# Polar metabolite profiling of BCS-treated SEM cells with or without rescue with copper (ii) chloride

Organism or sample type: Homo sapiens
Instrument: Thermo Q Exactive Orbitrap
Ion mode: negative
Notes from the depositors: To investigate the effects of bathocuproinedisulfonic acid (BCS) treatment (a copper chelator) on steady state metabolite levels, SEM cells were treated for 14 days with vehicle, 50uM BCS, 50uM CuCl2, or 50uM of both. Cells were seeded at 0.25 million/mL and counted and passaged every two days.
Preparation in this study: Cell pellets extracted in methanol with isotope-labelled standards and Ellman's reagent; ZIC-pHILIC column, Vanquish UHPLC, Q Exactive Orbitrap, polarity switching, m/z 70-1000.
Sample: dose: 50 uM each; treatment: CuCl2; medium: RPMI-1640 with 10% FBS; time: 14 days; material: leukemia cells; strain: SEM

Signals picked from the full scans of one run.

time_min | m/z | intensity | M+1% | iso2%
10.14 | 423.039 | 8.7e5 | - | -
10.14 | 441.048 | 6.2e5 | 13 | -
10.14 | 133.014 | 5.3e5 | - | -
10.14 | 405.029 | 4.2e5 | - | -
10.14 | 343.029 | 3.6e5 | - | -
10.14 | 263.017 | 1.1e5 | - | -
10.16 | 361.040 | 2.4e5 | - | -
10.16 | 420.072 | 1.3e6 | - | -
10.16 | 384.050 | 1.1e6 | - | -
10.16 | 83.014 | 9.6e5 | - | -
10.16 | 429.058 | 6.9e5 | 16 | -
10.16 | 193.024 | 6.6e5 | - | -
10.16 | 395.027 | 3.0e5 | - | -
10.16 | 235.170 | 3.0e5 | - | -
10.16 | 396.048 | 2.7e5 | - | -
10.16 | 382.068 | 2.5e5 | - | -
10.16 | 346.047 | 2.4e5 | - | -
10.16 | 377.017 | 2.3e5 | - | -
10.16 | 129.015 | 2.2e5 | - | -
10.16 | 146.982 | 2.1e5 | - | -
10.16 | 190.949 | 1.8e5 | - | -
10.16 | 170.028 | 1.5e5 | - | -
10.16 | 92.022 | 1.5e5 | - | -
10.16 | 141.092 | 1.3e5 | - | -
10.16 | 313.044 | 1.2e5 | - | -
10.16 | 103.040 | 1.1e5 | - | -
10.16 | 442.073 | 1.0e5 | - | -
10.18 | 390.037 | 1.8e6 | - | -
10.18 | 365.054 | 1.6e6 | 14 | -
10.18 | 347.043 | 9.1e5 | 15 | -
10.18 | 407.028 | 6.6e5 | - | -
10.18 | 364.058 | 4.0e5 | - | -
10.18 | 294.994 | 3.4e5 | - | -
10.18 | 435.058 | 1.5e5 | - | -
10.18 | 402.037 | 1.2e5 | - | -
10.19 | 425.038 | 1.0e6 | - | -
10.19 | 73.029 | 4.1e5 | - | -
10.19 | 112.012 | 3.0e5 | - | -
10.19 | 281.028 | 2.6e5 | - | -
10.19 | 406.032 | 2.5e5 | - | -
10.19 | 313.004 | 2.3e5 | - | -
10.19 | 108.996 | 1.9e5 | - | -
10.19 | 362.042 | 1.9e5 | - | -
10.19 | 173.026 | 1.5e5 | - | -
10.19 | 346.056 | 1.5e5 | - | -
10.19 | 218.039 | 1.4e5 | - | -
10.19 | 258.038 | 1.4e5 | - | -
10.19 | 216.020 | 1.3e5 | - | -
10.19 | 74.991 | 1.2e5 | - | -
10.19 | 136.033 | 1.0e5 | - | -
10.21 | 403.033 | 4.9e5 | 10 | -
10.21 | 147.035 | 2.3e5 | - | -
10.21 | 139.004 | 2.2e5 | - | -
10.21 | 389.057 | 1.9e5 | - | -
10.21 | 197.009 | 1.5e5 | - | -
10.21 | 167.035 | 1.1e5 | - | -
10.23 | 379.032 | 9.1e5 | 14 | -
10.23 | 427.027 | 3.3e5 | - | -
10.24 | 217.035 | 1.7e6 | - | -
10.24 | 302.534 | 1.5e6 | 20 | -
10.24 | 397.043 | 1.1e6 | 14 | -
10.24 | 361.018 | 1.0e6 | 10 | -
10.24 | 113.024 | 6.0e5 | - | -
10.24 | 168.991 | 4.3e5 | - | -
10.24 | 820.088 | 3.5e5 | - | -
10.24 | 179.020 | 3.1e5 | - | -
10.24 | 195.030 | 2.9e5 | - | -
10.24 | 185.155 | 2.8e5 | - | -
10.24 | 169.087 | 2.4e5 | - | -
10.24 | 417.050 | 2.1e5 | - | -
10.24 | 378.036 | 1.8e5 | - | -
10.24 | 123.009 | 1.6e5 | - | -
10.24 | 239.020 | 1.3e5 | - | -
10.24 | 141.019 | 1.2e5 | - | -
10.26 | 385.022 | 2.5e5 | 15 | -
10.26 | 628.059 | 3.1e5 | 16 | -
10.26 | 380.053 | 1.6e5 | - | -
10.26 | 253.050 | 1.6e5 | - | -
10.26 | 155.035 | 1.4e5 | - | -
10.26 | 163.062 | 1.1e5 | - | -
10.29 | 117.019 | 1.8e6 | - | -
10.29 | 157.014 | 5.6e5 | - | -
10.29 | 613.143 | 4.5e5 | 22 | -
10.29 | 341.073 | 3.6e5 | - | -
10.29 | 185.082 | 2.4e5 | - | -
10.29 | 124.023 | 1.1e5 | - | -
10.31 | 456.009 | 2.4e5 | - | -
10.31 | 137.036 | 1.3e5 | - | -
10.31 | 155.071 | 1.2e5 | - | -
10.33 | 372.971 | 2.5e5 | 10 | -
10.34 | 381.543 | 1.4e5 | - | -
10.35 | 231.051 | 7.3e5 | - | -
10.35 | 321.026 | 3.9e5 | 18 | -
10.35 | 367.089 | 2.4e5 | 20 | -
10.35 | 279.015 | 1.7e5 | - | -
10.35 | 437.998 | 1.7e5 | - | -
10.36 | 247.031 | 3.9e5 | - | -
10.36 | 481.038 | 2.7e5 | 30 | -
10.36 | 641.947 | 2.5e5 | 33 | 23
10.36 | 173.046 | 1.7e5 | - | -
10.36 | 189.041 | 1.5e5 | - | -
10.36 | 245.984 | 1.2e5 | - | -
10.36 | 79.957 | 1.2e5 | - | -
10.36 | 216.969 | 1.1e5 | - | -
10.36 | 180.990 | 1.1e5 | - | -
10.39 | 207.015 | 1.6e6 | - | -
10.39 | 154.981 | 1.4e6 | 7 | 5
10.39 | 200.974 | 7.4e5 | - | -
10.39 | 249.025 | 1.5e5 | - | -
10.39 | 232.964 | 1.4e5 | - | -
10.39 | 295.046 | 1.3e5 | - | -
10.39 | 122.482 | 1.1e5 | - | -
10.41 | 514.932 | 2.1e5 | 15 | 9
10.41 | 492.950 | 1.9e5 | 15 | -
10.41 | 459.981 | 1.4e5 | - | -
10.41 | 201.982 | 1.4e5 | - | -
10.43 | 453.994 | 3.2e5 | - | -
10.44 | 166.996 | 2.4e5 | - | -
10.44 | 297.025 | 1.5e5 | - | -
10.44 | 377.035 | 1.4e5 | - | -
10.44 | 311.062 | 1.3e5 | - | -
10.44 | 208.018 | 1.1e5 | - | -
10.44 | 409.063 | 1.1e5 | - | -
10.46 | 267.953 | 3.2e5 | - | -
10.46 | 213.982 | 4.3e5 | - | -
10.46 | 261.062 | 3.0e5 | - | -
10.46 | 265.057 | 2.9e5 | - | -
10.46 | 755.081 | 2.5e5 | - | -
10.46 | 142.999 | 1.6e5 | - | -
10.46 | 344.978 | 1.1e5 | - | -
10.46 | 211.025 | 1.1e5 | - | -
10.48 | 231.028 | 1.1e5 | - | -
10.49 | 228.997 | 3.2e5 | - | -
10.49 | 183.030 | 1.2e5 | - | -
10.49 | 118.051 | 1.2e5 | - | -
10.49 | 401.073 | 1.2e5 | - | -
10.51 | 171.030 | 3.8e5 | - | -
10.51 | 258.921 | 2.2e5 | - | -
10.51 | 124.988 | 1.3e5 | - | -
10.54 | 172.958 | 8.4e5 | - | -
10.54 | 295.885 | 7.3e5 | - | -
10.54 | 297.883 | 5.6e5 | - | -
10.54 | 154.948 | 3.1e5 | - | -
10.54 | 390.982 | 3.0e5 | - | -
10.54 | 215.020 | 2.8e5 | - | -
10.54 | 242.031 | 2.8e5 | 17 | -
10.54 | 232.925 | 2.1e5 | - | -
10.54 | 299.880 | 1.3e5 | - | -
10.54 | 166.015 | 1.2e5 | - | -
10.54 | 276.932 | 1.1e5 | - | -
10.56 | 227.020 | 3.9e5 | - | -
10.56 | 359.062 | 1.7e5 | - | -
10.56 | 229.012 | 1.4e5 | - | -
10.56 | 435.079 | 1.2e5 | - | -
10.59 | 251.041 | 2.5e5 | - | -
10.59 | 453.090 | 1.3e5 | 15 | -
10.61 | 409.100 | 4.0e5 | 20 | -
10.61 | 149.024 | 4.7e5 | - | -
10.61 | 361.007 | 3.6e5 | - | -
10.61 | 179.047 | 1.1e5 | - | -
10.61 | 246.034 | 1.1e5 | - | -
10.63 | 391.089 | 5.0e5 | 17 | -
10.64 | 333.060 | 1.9e6 | 10 | -
10.64 | 235.046 | 8.1e5 | 9 | -
10.64 | 182.010 | 6.3e5 | 18 | -
10.64 | 205.036 | 6.0e5 | - | -
10.64 | 233.030 | 3.9e5 | - | -
10.64 | 358.956 | 3.8e5 | 16 | -
10.64 | 319.067 | 2.6e5 | - | -
10.64 | 349.078 | 2.5e5 | 23 | 65
10.64 | 155.000 | 2.5e5 | - | -
10.64 | 397.080 | 2.3e5 | 12 | -
10.64 | 347.062 | 2.0e5 | 13 | -
10.64 | 241.031 | 2.0e5 | - | -
10.64 | 185.046 | 1.7e5 | - | -
10.64 | 172.025 | 1.7e5 | - | -
10.64 | 309.046 | 1.7e5 | - | -
10.64 | 379.069 | 1.6e5 | - | -
10.64 | 271.046 | 1.6e5 | - | -
10.64 | 86.025 | 1.5e5 | - | -
10.64 | 88.988 | 1.5e5 | - | -
10.64 | 305.012 | 1.1e5 | - | -
10.64 | 361.078 | 1.1e5 | - | -
10.64 | 301.057 | 1.1e5 | - | -
10.64 | 241.036 | 1.0e5 | - | -
10.66 | 337.042 | 4.8e5 | 15 | 12
10.66 | 367.106 | 3.7e5 | - | -
10.66 | 395.064 | 1.4e5 | - | -
10.66 | 161.046 | 1.8e6 | 6 | -
10.66 | 364.057 | 9.2e5 | - | -
10.66 | 187.025 | 9.0e5 | - | -
10.66 | 175.025 | 8.2e5 | - | -
10.66 | 283.030 | 7.8e5 | - | -
10.66 | 359.120 | 7.6e5 | 14 | -
10.66 | 201.038 | 7.0e5 | - | -
10.66 | 198.986 | 4.4e5 | - | -
10.66 | 259.023 | 4.4e5 | - | -
10.66 | 261.025 | 4.3e5 | - | -
10.66 | 125.024 | 4.2e5 | - | -
10.66 | 131.035 | 3.2e5 | - | -
